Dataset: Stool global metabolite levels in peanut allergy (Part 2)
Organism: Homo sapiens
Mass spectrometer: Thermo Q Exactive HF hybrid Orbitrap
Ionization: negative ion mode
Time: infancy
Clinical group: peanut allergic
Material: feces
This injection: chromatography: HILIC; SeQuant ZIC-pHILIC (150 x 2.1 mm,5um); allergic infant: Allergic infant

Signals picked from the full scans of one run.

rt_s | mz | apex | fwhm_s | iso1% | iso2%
637 | 175.0244 | 7.5e4 | 24 | - | -
637 | 349.0886 | 7.1e4 | 9 | - | -
637 | 139.0225 | 5.0e4 | 9 | - | -
639 | 187.0607 | 1.2e5 | 17 | - | -
639 | 100.0395 | 5.8e4 | 54 | - | -
639 | 98.0237 | 5.2e4 | 37 | - | -
640 | 90.9703 | 2.6e5 | 65 | - | -
640 | 220.0281 | 7.9e4 | 14 | - | -
640 | 128.0345 | 7.0e4 | 24 | - | -
640 | 143.0344 | 5.6e4 | 11 | - | -
640 | 150.5125 | 4.5e4 | 5 | - | -
641 | 123.9013 | 7.0e4 | 9 | - | -
641 | 90.0268 | 6.6e4 | 19 | - | -
641 | 160.0610 | 5.7e4 | 34 | - | -
642 | 189.0401 | 2.4e5 | 14 | - | -
642 | 93.0335 | 2.2e5 | 79 | - | -
642 | 252.0625 | 1.5e5 | 16 | 10 | -
642 | 203.1033 | 1.2e5 | 15 | - | -
642 | 189.0594 | 8.1e4 | 18 | - | -
642 | 201.0402 | 7.9e4 | 18 | - | -
642 | 263.0708 | 6.4e4 | 17 | - | -
642 | 103.0391 | 6.3e4 | 21 | - | -
642 | 252.0511 | 6.2e4 | 17 | - | -
642 | 257.1145 | 6.1e4 | 16 | - | -
642 | 142.0504 | 5.6e4 | 34 | - | -
642 | 231.0162 | 5.0e4 | 14 | - | -
642 | 171.1387 | 4.3e4 | 5 | - | -
644 | 102.0550 | 2.3e5 | 10 | - | -
644 | 131.0454 | 7.9e4 | 14 | - | -
644 | 238.0718 | 6.3e4 | 16 | - | -
644 | 299.0883 | 5.3e4 | 33 | - | -
644 | 125.5265 | 5.1e4 | 15 | - | -
645 | 165.0786 | 5.7e4 | 12 | - | -
647 | 237.0612 | 1.6e5 | 43 | - | -
647 | 143.0345 | 9.3e4 | 8 | - | -
647 | 74.9926 | 6.1e4 | 19 | - | -
647 | 111.0191 | 5.8e4 | 21 | - | -
647 | 94.0289 | 4.3e4 | 25 | - | -
648 | 207.0329 | 2.4e5 | 16 | 6 | -
648 | 163.0606 | 1.9e5 | 39 | - | -
648 | 150.5128 | 1.2e5 | 14 | - | -
648 | 407.0959 | 1.0e5 | 17 | - | -
648 | 258.0615 | 9.9e4 | 19 | - | -
648 | 250.0930 | 9.6e4 | 32 | - | -
648 | 195.1012 | 8.9e4 | 17 | - | -
648 | 129.0186 | 8.1e4 | 10 | - | -
648 | 205.0712 | 7.8e4 | 17 | - | -
648 | 302.0338 | 7.7e4 | 14 | - | -
648 | 201.0404 | 7.6e4 | 8 | - | -
648 | 220.0822 | 5.9e4 | 36 | - | -
648 | 355.1243 | 4.3e4 | 13 | - | -
648 | 175.0185 | 4.3e4 | 9 | - | -
649 | 201.0069 | 1.1e5 | 15 | - | -
649 | 128.0345 | 7.2e4 | 30 | - | -
649 | 147.0293 | 4.7e4 | 25 | - | -
651 | 224.0559 | 2.0e5 | 18 | - | -
651 | 101.0597 | 1.4e5 | 7 | - | -
651 | 301.1040 | 5.6e4 | 16 | - | -
651 | 275.1249 | 5.5e4 | 22 | - | -
652 | 189.0764 | 1.8e5 | 13 | - | -
652 | 405.1514 | 6.1e4 | 15 | - | -
652 | 310.0933 | 4.9e4 | 18 | - | -
652 | 299.0341 | 4.7e4 | 16 | - | -
652 | 206.0665 | 4.6e4 | 16 | - | -
654 | 305.0877 | 1.7e5 | 24 | - | -
654 | 280.0828 | 1.2e5 | 17 | - | -
654 | 285.1285 | 1.2e5 | 15 | - | -
654 | 383.1002 | 1.2e5 | 15 | - | -
654 | 114.0551 | 1.1e5 | 12 | - | -
654 | 278.0879 | 9.9e4 | 17 | - | -
654 | 193.0714 | 9.3e4 | 18 | - | -
654 | 87.0076 | 9.2e4 | 33 | - | -
654 | 90.0266 | 9.2e4 | 73 | - | -
654 | 307.0670 | 7.8e4 | 13 | - | -
654 | 95.9791 | 7.1e4 | 42 | - | -
654 | 149.0449 | 6.9e4 | 33 | - | -
654 | 141.0162 | 6.0e4 | 7 | - | -
654 | 261.0284 | 4.8e4 | 24 | - | -
655 | 298.1140 | 2.9e5 | 14 | 14 | -
655 | 195.0994 | 2.1e5 | 12 | - | -
655 | 251.0770 | 1.8e5 | 32 | 13 | -
655 | 195.0029 | 1.1e5 | 9 | - | -
655 | 89.0383 | 8.6e4 | 15 | - | -
655 | 118.0730 | 6.4e4 | 11 | - | -
655 | 143.1010 | 5.9e4 | 42 | - | -
657 | 123.0606 | 1.7e5 | 10 | - | -
657 | 153.0186 | 1.6e5 | 15 | 6 | -
657 | 99.0440 | 7.5e4 | 7 | - | -
657 | 139.9839 | 7.4e4 | 17 | - | -
657 | 124.0397 | 6.9e4 | 21 | - | -
657 | 375.1143 | 6.0e4 | 22 | - | -
657 | 85.0283 | 5.7e4 | 15 | - | -
659 | 121.0286 | 1.5e5 | 23 | - | -
659 | 254.0668 | 7.5e4 | 20 | - | -
659 | 92.0207 | 5.4e4 | 32 | - | -
659 | 135.0445 | 5.2e4 | 26 | - | -
659 | 115.5367 | 4.7e4 | 8 | - | -
660 | 174.0766 | 2.9e5 | 19 | 9 | -
660 | 117.0548 | 7.3e4 | 27 | - | -
660 | 309.1092 | 6.8e4 | 18 | - | -
660 | 286.1045 | 6.0e4 | 14 | - | -
660 | 111.0190 | 5.3e4 | 14 | - | -
660 | 301.1519 | 5.2e4 | 15 | - | -
660 | 76.9688 | 4.6e4 | 19 | - | -
660 | 213.0399 | 4.5e4 | 32 | - | -
662 | 319.1146 | 1.1e5 | 21 | - | -
662 | 189.0623 | 7.4e4 | 13 | - | -
662 | 126.0554 | 5.7e4 | 18 | - | -
662 | 185.0450 | 5.5e4 | 28 | - | -
662 | 254.0160 | 5.2e4 | 12 | - | -
662 | 299.1361 | 4.6e4 | 16 | - | -
662 | 171.1385 | 4.6e4 | 17 | - | -
663 | 90.9703 | 2.4e5 | 28 | - | -
663 | 99.0441 | 1.1e5 | 16 | - | -
663 | 130.0502 | 9.8e4 | 15 | - | -
663 | 123.9014 | 5.2e4 | 20 | - | -
665 | 229.0825 | 2.0e5 | 18 | - | -
665 | 114.0552 | 1.4e5 | 10 | - | -
665 | 96.9687 | 9.2e4 | 27 | - | -
665 | 103.0390 | 7.6e4 | 21 | - | -
665 | 102.9851 | 6.9e4 | 16 | - | -
665 | 165.0565 | 5.4e4 | 11 | - | -
666 | 194.9788 | 3.3e5 | 18 | 4 | -
666 | 101.0598 | 1.7e5 | 18 | - | -
666 | 89.0385 | 8.7e4 | 15 | - | -
666 | 303.1196 | 5.7e4 | 19 | - | -
666 | 117.0184 | 5.4e4 | 14 | - | -
666 | 160.5606 | 4.5e4 | 4 | - | -
667 | 99.0442 | 7.5e4 | 10 | - | -
667 | 102.9848 | 7.0e4 | 15 | - | -
667 | 161.5309 | 4.5e4 | 7 | - | -
667 | 531.1248 | 4.3e4 | 11 | - | -
669 | 161.0089 | 3.3e5 | 9 | - | -
669 | 173.0450 | 1.7e5 | 38 | 6 | -
669 | 264.0544 | 1.7e5 | 14 | - | -
669 | 138.0190 | 1.3e5 | 20 | - | -
669 | 87.0077 | 1.0e5 | 28 | - | -
669 | 131.0707 | 8.5e4 | 17 | - | -
669 | 221.0665 | 6.1e4 | 17 | - | -
670 | 88.0241 | 2.7e5 | 6 | - | -
670 | 216.0509 | 2.5e5 | 15 | - | -
670 | 143.0344 | 2.0e5 | 31 | - | -
670 | 274.0780 | 1.7e5 | 11 | - | -
670 | 267.0721 | 1.5e5 | 21 | - | -
670 | 294.0830 | 1.5e5 | 14 | - | -
670 | 187.0608 | 1.4e5 | 13 | - | -
670 | 114.0552 | 1.4e5 | 27 | - | -
670 | 297.0827 | 8.9e4 | 21 | - | -
670 | 276.1088 | 8.8e4 | 12 | - | -
670 | 356.1197 | 8.6e4 | 15 | - | -
670 | 135.0292 | 7.2e4 | 17 | - | -
670 | 359.1192 | 5.8e4 | 37 | - | -
670 | 103.9980 | 5.7e4 | 15 | - | -
670 | 135.0445 | 5.7e4 | 28 | - | -
670 | 259.0572 | 5.6e4 | 14 | - | -
670 | 190.0716 | 5.6e4 | 25 | - | -
670 | 192.0587 | 5.2e4 | 7 | - | -
670 | 193.0171 | 4.8e4 | 10 | - | -
670 | 228.1121 | 4.8e4 | 10 | - | -
672 | 203.0556 | 2.4e5 | 13 | - | -
672 | 225.0611 | 2.1e5 | 13 | - | -
672 | 236.0595 | 1.8e5 | 15 | - | -
672 | 203.0668 | 1.4e5 | 24 | - | -
672 | 189.0400 | 1.3e5 | 14 | - | -
672 | 119.0341 | 1.2e5 | 18 | - | -
672 | 115.0756 | 1.0e5 | 36 | - | -
672 | 163.0242 | 8.3e4 | 10 | - | -
672 | 131.0455 | 7.9e4 | 9 | - | -
672 | 339.0930 | 6.9e4 | 52 | - | -
672 | 215.0319 | 6.7e4 | 6 | - | -
672 | 171.0293 | 5.9e4 | 9 | - | -
672 | 326.1096 | 5.6e4 | 7 | - | -
672 | 265.0586 | 5.6e4 | 11 | - | -
672 | 305.1353 | 5.1e4 | 16 | - | -
672 | 164.9797 | 5.0e4 | 16 | - | -
672 | 244.0826 | 4.8e4 | 9 | - | -
672 | 232.0279 | 4.5e4 | 7 | - | -
673 | 113.0235 | 3.5e5 | 39 | - | -
673 | 257.0665 | 2.6e5 | 15 | 14 | -
673 | 258.0982 | 1.9e5 | 12 | 16 | -
673 | 253.0561 | 1.4e5 | 14 | - | -
673 | 143.1071 | 1.3e5 | 56 | - | -
673 | 266.0881 | 1.1e5 | 18 | - | -
673 | 249.0966 | 1.0e5 | 14 | - | -
673 | 149.0449 | 8.5e4 | 16 | - | -
673 | 89.0084 | 8.3e4 | 24 | - | -
673 | 189.0765 | 8.1e4 | 13 | - | -
673 | 92.0465 | 6.6e4 | 10 | - | -
673 | 126.0553 | 5.9e4 | 17 | - | -
673 | 263.0232 | 5.3e4 | 7 | - | -
673 | 290.1104 | 5.3e4 | 6 | - | -
673 | 153.0162 | 4.7e4 | 14 | - | -
673 | 401.1204 | 4.7e4 | 10 | - | -
673 | 185.0021 | 4.6e4 | 9 | - | -
673 | 314.0879 | 4.6e4 | 6 | - | -
675 | 177.0399 | 2.1e5 | 28 | - | -
675 | 200.0560 | 1.7e5 | 15 | - | -
675 | 121.0288 | 1.6e5 | 14 | - | -
675 | 245.0779 | 1.1e5 | 16 | - | -
675 | 257.0777 | 9.2e4 | 15 | - | -
